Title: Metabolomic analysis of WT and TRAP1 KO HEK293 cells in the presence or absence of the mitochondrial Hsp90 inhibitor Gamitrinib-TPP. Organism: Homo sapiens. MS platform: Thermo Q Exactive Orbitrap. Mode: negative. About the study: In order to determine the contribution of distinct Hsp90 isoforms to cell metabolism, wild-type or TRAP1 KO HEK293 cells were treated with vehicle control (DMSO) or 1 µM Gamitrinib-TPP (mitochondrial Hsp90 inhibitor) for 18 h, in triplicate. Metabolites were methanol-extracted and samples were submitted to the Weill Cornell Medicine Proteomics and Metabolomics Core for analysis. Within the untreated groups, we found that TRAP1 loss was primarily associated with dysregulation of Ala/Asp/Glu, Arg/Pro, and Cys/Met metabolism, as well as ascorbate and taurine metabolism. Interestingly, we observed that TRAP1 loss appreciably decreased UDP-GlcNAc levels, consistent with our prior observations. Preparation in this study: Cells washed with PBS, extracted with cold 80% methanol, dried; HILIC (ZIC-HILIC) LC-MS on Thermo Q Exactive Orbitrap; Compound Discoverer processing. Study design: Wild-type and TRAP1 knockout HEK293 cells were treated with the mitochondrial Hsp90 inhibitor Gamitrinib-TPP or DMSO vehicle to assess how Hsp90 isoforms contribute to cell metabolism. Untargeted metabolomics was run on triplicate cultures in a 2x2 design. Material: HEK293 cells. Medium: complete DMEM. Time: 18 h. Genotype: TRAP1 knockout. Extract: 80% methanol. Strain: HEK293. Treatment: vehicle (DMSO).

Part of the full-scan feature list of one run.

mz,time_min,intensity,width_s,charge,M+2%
91.030,2.89,8.6e4,23,-,-
111.031,2.89,7.0e4,21,-,-
498.290,2.89,6.3e4,19,1,-
163.026,2.89,4.5e4,101,-,-
147.031,2.89,3.9e4,73,-,-
291.145,2.89,3.4e4,11,-,-
130.041,2.89,2.4e4,28,-,-
137.011,2.89,2.3e4,123,-,-
221.118,2.93,2.5e5,11,1,-
180.926,2.93,2.5e4,223,-,-
239.033,2.95,1.1e5,9,-,-
214.988,2.95,3.1e4,8,-,-
155.010,2.95,2.7e4,12,-,-
351.034,2.98,5.6e4,12,-,-
281.060,2.98,2.7e4,9,-,-
128.040,3.00,2.4e4,32,-,-
247.119,3.07,5.3e4,11,-,-
164.984,3.07,2.7e4,55,-,-
129.092,3.09,3.2e5,12,1,-
155.010,3.09,2.5e4,8,-,-
242.176,3.11,2.2e5,5,-,-
188.039,3.11,1.2e5,7,1,-
235.120,3.11,6.3e4,9,-,-
216.124,3.11,5.6e4,9,-,-
301.107,3.11,4.5e4,7,-,-
265.131,3.11,3.6e4,7,-,-
241.073,3.13,2.5e5,9,1,-
185.028,3.13,5.9e4,7,-,-
173.118,3.13,5.3e4,7,-,-
183.066,3.13,5.2e4,11,-,-
115.007,3.15,2.7e4,346,-,-
172.991,3.18,2.1e5,16,-,-
170.944,3.18,8.2e4,16,-,-
448.307,3.18,7.8e4,9,1,-
141.011,3.18,5.8e4,98,-,-
252.981,3.18,5.4e4,18,-,-
141.013,3.18,4.6e4,20,-,-
213.964,3.18,3.6e4,11,-,-
101.002,3.18,3.1e4,14,-,-
180.973,3.18,2.9e4,16,-,-
